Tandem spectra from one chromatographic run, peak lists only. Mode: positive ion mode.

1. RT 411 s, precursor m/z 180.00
m/z|I(rel)
108.084|100.0

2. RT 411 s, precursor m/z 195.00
m/z|I(rel)
177.075|100.0
135.082|99.8
95.049|73.2
163.074|68.5
136.045|56.3
167.075|55.5
165.068|55.2
149.098|52.4
106.074|44.2
177.092|42.9
111.086|33.9
91.050|20.5
77.043|18.9
77.037|9.4

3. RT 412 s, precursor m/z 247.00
m/z|I(rel)
188.070|100.0
201.103|93.3
159.091|87.9
146.059|50.5
229.100|32.5
132.082|28.9
205.098|27.4
130.064|25.2
170.058|23.3
118.064|22.3
144.080|15.8
229.124|13.3
117.058|9.5
170.073|7.6
115.051|7.1
128.871|6.7
143.076|5.3
115.055|4.7

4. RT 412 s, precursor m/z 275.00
m/z|I(rel)
257.067|100.0
175.077|82.5
243.016|64.8
188.970|28.6
174.941|20.6
112.986|11.0

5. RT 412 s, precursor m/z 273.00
m/z|I(rel)
255.031|100.0
158.974|58.1
186.967|30.2
72.937|28.3
159.006|23.2
144.047|17.7
142.986|13.2
140.998|13.1
113.978|11.8
183.006|10.0
102.945|7.5

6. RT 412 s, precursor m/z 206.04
m/z|I(rel)
133.080|100.0
131.067|33.1

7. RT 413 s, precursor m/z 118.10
m/z|I(rel)
58.064|100.0
72.937|59.4
59.072|29.2
71.929|24.7
89.938|21.4
55.933|18.2
76.931|9.2

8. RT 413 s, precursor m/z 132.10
m/z|I(rel)
90.902|100.0
72.930|49.9
73.937|40.2
89.941|38.6
71.930|36.3
55.933|25.1
113.956|22.7
86.099|16.4
130.069|16.1
72.943|12.1
90.941|10.1
69.077|8.8
62.931|8.4
117.061|7.7
62.924|5.6

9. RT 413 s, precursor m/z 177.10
m/z|I(rel)
177.101|100.0
72.938|91.7
149.022|85.2
91.055|71.7
55.934|56.2
117.934|46.6
115.051|11.5
89.939|10.2

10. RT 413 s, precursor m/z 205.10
m/z|I(rel)
149.025|100.0
188.069|99.9
130.919|93.8
118.065|79.1
143.074|76.2
132.077|73.2
117.059|59.1
142.063|54.2
159.120|45.9
105.075|37.3
146.057|33.0
77.037|32.0
159.086|23.0
158.979|22.9
132.087|20.9
115.049|19.5
55.051|13.5
130.063|10.4

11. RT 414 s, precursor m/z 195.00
m/z|I(rel)
152.985|100.0
163.075|59.1
149.095|29.6
170.996|28.8
108.993|18.4
115.039|14.2
95.048|12.9
121.062|9.7
69.068|5.5

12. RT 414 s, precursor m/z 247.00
m/z|I(rel)
201.108|100.0
188.072|67.1
159.097|66.7
229.148|60.0
229.100|53.4
146.058|53.2
69.075|36.6
118.064|28.7
115.056|28.4
229.167|13.3
172.861|11.6
130.054|10.0

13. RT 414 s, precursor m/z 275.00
m/z|I(rel)
273.023|100.0
158.993|67.2
144.981|63.6
112.987|61.3
152.985|56.4
160.977|54.8
257.066|53.9
140.984|48.5
108.999|45.1
243.021|41.2
128.984|38.2
168.986|34.3
138.980|34.0
170.995|28.3
201.048|27.2
188.965|26.4
184.035|26.1
142.986|25.8
96.956|23.6
143.035|23.0
143.071|23.0
140.976|22.8

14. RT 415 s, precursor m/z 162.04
m/z|I(rel)
73.027|100.0
116.070|33.7
70.066|19.8
118.073|9.0
89.044|6.7

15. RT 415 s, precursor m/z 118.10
m/z|I(rel)
58.065|100.0
72.936|68.6
59.073|38.2
55.934|28.1
71.931|27.4
89.938|18.4
55.056|9.5
91.050|4.1

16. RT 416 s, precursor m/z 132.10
m/z|I(rel)
90.902|100.0
72.936|70.8
73.937|52.0
62.929|32.1
71.925|29.7
90.941|28.6
77.038|26.3
89.935|21.3
62.984|11.9
56.932|11.3
89.943|9.5

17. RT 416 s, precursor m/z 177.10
m/z|I(rel)
149.024|100.0
135.925|51.4
72.933|31.4
65.036|29.6
96.963|28.9
55.936|22.0
94.896|14.3
71.930|12.5

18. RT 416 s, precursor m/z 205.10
m/z|I(rel)
132.089|100.0
118.062|75.6
130.065|49.6
178.086|46.4
130.923|39.8
55.934|29.3
83.085|23.8
146.064|21.0
149.022|15.9
159.094|11.0
72.938|7.4

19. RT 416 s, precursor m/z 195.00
m/z|I(rel)
163.077|100.0
93.068|70.5
167.105|54.0
121.063|51.7
77.042|45.8
108.051|32.6
107.047|32.4
136.049|24.4
177.098|13.9
149.097|12.7

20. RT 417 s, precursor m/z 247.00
m/z|I(rel)
229.094|100.0
229.139|100.0
247.002|69.2
171.104|57.6
159.090|55.6
146.064|35.5

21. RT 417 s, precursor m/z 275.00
m/z|I(rel)
273.027|100.0
229.064|78.5
140.985|71.8
201.068|68.6
257.072|55.4
173.962|22.8
144.980|20.8
86.009|16.0
158.992|10.9

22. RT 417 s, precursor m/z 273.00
m/z|I(rel)
255.029|100.0
186.971|61.2
232.039|16.8
83.046|13.4
186.962|10.1
183.006|10.0
159.009|9.3
69.072|9.2
129.103|8.4
271.009|6.1

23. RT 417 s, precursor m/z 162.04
m/z|I(rel)
73.028|100.0
116.065|38.9
116.076|12.1
144.071|9.8
88.078|7.7
144.051|7.4
77.041|7.2
134.072|7.1
116.047|6.6

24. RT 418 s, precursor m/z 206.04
m/z|I(rel)
160.096|100.0

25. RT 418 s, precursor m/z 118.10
m/z|I(rel)
58.065|100.0
72.937|60.7
55.935|27.3
71.927|26.5
59.072|26.4
89.940|20.0
76.935|9.7
59.929|4.8

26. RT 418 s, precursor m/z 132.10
m/z|I(rel)
90.903|100.0
90.942|36.1
72.933|31.4
71.928|27.1
103.952|19.1
73.935|14.2
73.941|14.1
55.937|14.0
89.940|13.5
62.928|12.0
113.960|10.0
77.038|9.2
65.041|7.5
62.936|5.6
51.937|5.1
86.098|4.3

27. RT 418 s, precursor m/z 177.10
m/z|I(rel)
135.923|100.0
55.934|72.3
149.024|68.5
72.936|36.6
94.894|32.1
96.959|26.6
65.039|21.5
56.939|19.9
98.963|19.7
158.958|16.6
129.067|15.0
121.028|14.5
93.031|12.7

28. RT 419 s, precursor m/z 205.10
m/z|I(rel)
132.079|100.0
143.079|57.8
130.064|55.1
188.072|53.0
118.061|52.5
91.055|36.9
159.087|36.6
130.929|33.2
146.064|29.8
149.021|23.6
117.058|20.9
115.043|20.7
115.052|20.7
142.066|11.5

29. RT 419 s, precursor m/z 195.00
m/z|I(rel)
177.054|100.0
163.075|71.9
129.971|42.8
177.089|37.5
79.055|33.4

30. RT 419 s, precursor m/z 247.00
m/z|I(rel)
219.147|100.0
203.054|48.1
159.089|42.6
155.084|42.1

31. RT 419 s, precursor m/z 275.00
m/z|I(rel)
121.064|100.0
149.058|64.3
257.081|20.5
201.074|18.1
163.039|16.3
181.053|11.5
256.845|10.9
153.055|10.5
126.946|8.6
257.174|8.2
229.088|7.7
77.036|7.5
229.072|5.2
93.068|4.9
191.070|4.7

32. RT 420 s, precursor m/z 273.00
m/z|I(rel)
211.057|100.0
179.039|52.6
164.874|37.9

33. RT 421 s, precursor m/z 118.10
m/z|I(rel)
58.064|100.0
72.937|80.7
71.929|40.6
55.934|28.6
89.939|26.1
59.073|25.3
91.053|19.1
76.932|9.0
59.928|6.8
90.044|5.6
65.038|4.7

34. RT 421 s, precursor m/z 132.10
m/z|I(rel)
90.901|100.0
72.936|52.1
90.941|19.2
113.962|17.9
62.930|16.8
55.935|15.9
73.937|14.4
103.952|11.4
89.942|10.6
86.098|10.4
72.927|8.6
92.056|4.3

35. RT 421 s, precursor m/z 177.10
m/z|I(rel)
135.926|100.0
72.938|78.2
55.933|77.0
121.034|75.5
149.020|69.8
117.935|62.1
96.958|33.8
158.958|28.8
94.898|27.9
91.054|21.8
65.046|18.4
89.940|10.8
59.051|8.8

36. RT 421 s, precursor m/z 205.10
m/z|I(rel)
115.053|100.0
132.082|74.2
118.062|54.5
130.924|53.3
205.102|41.1
77.040|37.8
188.076|29.5
159.093|9.0
131.076|8.2
96.961|7.1

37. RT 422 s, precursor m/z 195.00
m/z|I(rel)
77.042|100.0
163.076|97.0
176.075|67.2
149.072|61.8
135.081|58.9
177.098|50.5
147.043|46.0
91.057|36.2
149.093|30.9
55.016|28.2
131.093|14.5
121.059|13.9
108.051|13.2
79.057|11.3

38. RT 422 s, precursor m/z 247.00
m/z|I(rel)
228.892|100.0
203.090|94.2
201.099|93.8
172.066|86.7
157.094|27.6

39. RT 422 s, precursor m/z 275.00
m/z|I(rel)
121.063|100.0
149.058|81.0
257.078|16.3
163.037|15.6
228.863|12.3
165.073|7.8
126.951|6.9
121.027|6.7
242.059|6.3
93.067|5.9
153.057|5.0

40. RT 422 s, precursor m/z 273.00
m/z|I(rel)
255.063|100.0
123.045|82.5
227.073|77.8
179.034|62.8
151.038|43.9
107.046|34.6
95.047|32.1
153.017|26.0
211.053|25.7
134.988|19.3
225.054|16.6
214.033|13.0
77.036|9.8
195.007|9.3
105.075|9.1
67.054|9.1
171.071|8.7
166.886|8.6
255.020|7.1
213.053|6.5
181.070|6.0
121.059|4.9

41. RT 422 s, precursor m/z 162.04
m/z|I(rel)
73.028|100.0
116.070|31.1
70.061|8.7
133.911|7.4
55.934|6.0
82.015|5.8
144.058|5.8

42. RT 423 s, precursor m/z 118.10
m/z|I(rel)
58.065|100.0
72.937|70.3
59.073|26.9
71.929|24.4
89.940|17.3
55.934|12.2
91.052|9.6
76.926|5.7
65.035|4.0

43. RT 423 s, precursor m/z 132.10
m/z|I(rel)
90.902|100.0
72.937|47.0
62.928|23.3
55.933|16.3
73.938|9.8
90.940|7.2
89.940|7.2
71.928|6.4
88.012|4.7

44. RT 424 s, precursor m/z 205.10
m/z|I(rel)
149.026|100.0
132.080|94.1
205.101|83.8
159.120|59.0
130.927|53.6
187.082|48.0
87.045|43.7
146.062|42.4
79.051|41.6
118.064|38.1
91.055|33.5
188.071|32.1
57.069|26.5
118.057|25.4
115.056|18.8
170.052|15.3
143.080|14.0
130.067|13.3

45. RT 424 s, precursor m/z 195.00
m/z|I(rel)
167.114|100.0
177.088|90.0
110.972|30.5
108.048|30.1
55.017|28.7
93.066|28.0
91.056|27.7
79.056|25.8
167.102|18.8
163.079|12.4
149.077|11.8
125.053|10.8
114.971|10.4
81.069|8.7

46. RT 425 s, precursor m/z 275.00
m/z|I(rel)
121.066|100.0
149.059|71.2
153.056|41.7
257.114|39.6
167.040|23.2
135.044|20.9
239.066|13.9
170.991|11.7
181.052|6.0

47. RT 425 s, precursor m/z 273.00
m/z|I(rel)
123.045|100.0
255.064|98.0
95.046|55.1
225.062|54.5
211.048|46.9
151.038|45.1
245.079|44.2
179.034|40.5
255.025|32.9
107.046|25.0
237.034|24.8
153.028|20.0
148.991|19.7
255.033|19.3
227.031|18.2
163.016|15.5
121.028|13.3
77.036|12.4
93.071|11.7
164.865|10.4
86.097|7.5
195.005|5.6

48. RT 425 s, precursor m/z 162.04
m/z|I(rel)
73.028|100.0
116.068|25.4
70.066|9.8
144.043|5.1
144.060|5.1

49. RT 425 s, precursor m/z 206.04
m/z|I(rel)
189.071|100.0

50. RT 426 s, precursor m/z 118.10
m/z|I(rel)
58.065|100.0
72.937|49.2
89.939|21.5
59.073|19.8
71.929|19.0
55.933|9.3
76.932|7.7
59.928|6.2
55.941|4.7

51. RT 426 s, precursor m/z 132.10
m/z|I(rel)
90.902|100.0
72.935|46.8
73.939|43.2
62.930|21.4
90.941|19.6
71.929|18.6
55.936|17.3
89.941|17.1
130.063|8.8
113.956|8.2
103.958|7.9
88.014|7.2
132.104|5.9
86.094|4.8
86.104|4.8
69.072|4.3

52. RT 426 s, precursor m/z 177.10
m/z|I(rel)
149.022|100.0
135.925|33.4
94.897|27.9
91.051|22.8
55.937|21.4
149.092|17.5
72.936|16.3
121.027|15.8
90.896|13.7
159.109|12.0
159.080|9.0

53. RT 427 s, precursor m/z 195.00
m/z|I(rel)
163.082|100.0
177.095|86.9
107.083|54.1
93.072|50.4
149.096|39.8
77.039|34.4
149.063|31.9
149.105|31.9
125.055|29.2
79.060|23.2
91.054|18.7
136.042|15.2

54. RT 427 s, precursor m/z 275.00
m/z|I(rel)
149.059|100.0
121.063|56.6
163.037|31.0
121.032|14.6
257.076|14.2
144.065|13.2
153.049|10.9
107.046|10.3
189.076|9.1
184.868|9.0
139.036|7.8
257.177|7.1
215.972|6.5
68.996|5.5

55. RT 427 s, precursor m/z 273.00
m/z|I(rel)
255.034|100.0
211.055|91.0
153.043|77.4
227.062|70.7
227.030|47.2
84.956|43.3
151.040|38.5

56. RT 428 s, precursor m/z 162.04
m/z|I(rel)
73.027|100.0
70.065|36.8
116.067|31.3
98.961|13.1
146.087|12.8
116.073|4.3

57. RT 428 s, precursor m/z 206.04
m/z|I(rel)
124.083|100.0

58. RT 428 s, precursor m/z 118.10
m/z|I(rel)
58.064|100.0
72.936|55.7
71.929|21.7
55.934|19.5
59.072|17.1
89.942|8.5
59.930|4.5

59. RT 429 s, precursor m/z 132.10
m/z|I(rel)
90.902|100.0
89.943|34.1
72.937|33.2
90.939|31.4
55.935|28.9
71.928|26.7
73.935|24.7
62.929|17.4
62.982|11.4
113.954|10.2
113.967|7.7

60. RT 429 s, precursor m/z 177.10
m/z|I(rel)
149.025|100.0
72.935|46.7
94.899|42.0
117.934|35.1
135.101|25.0
115.052|23.1
55.935|20.3
135.928|18.8
71.928|13.7
121.024|11.9
121.100|11.9
65.038|8.7
90.903|5.1

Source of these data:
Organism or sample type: Mus musculus
MS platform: ABI Sciex 5600 TripleTOF
This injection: treatment: none (chow diet); genotype: wild type; material: serum
Dataset: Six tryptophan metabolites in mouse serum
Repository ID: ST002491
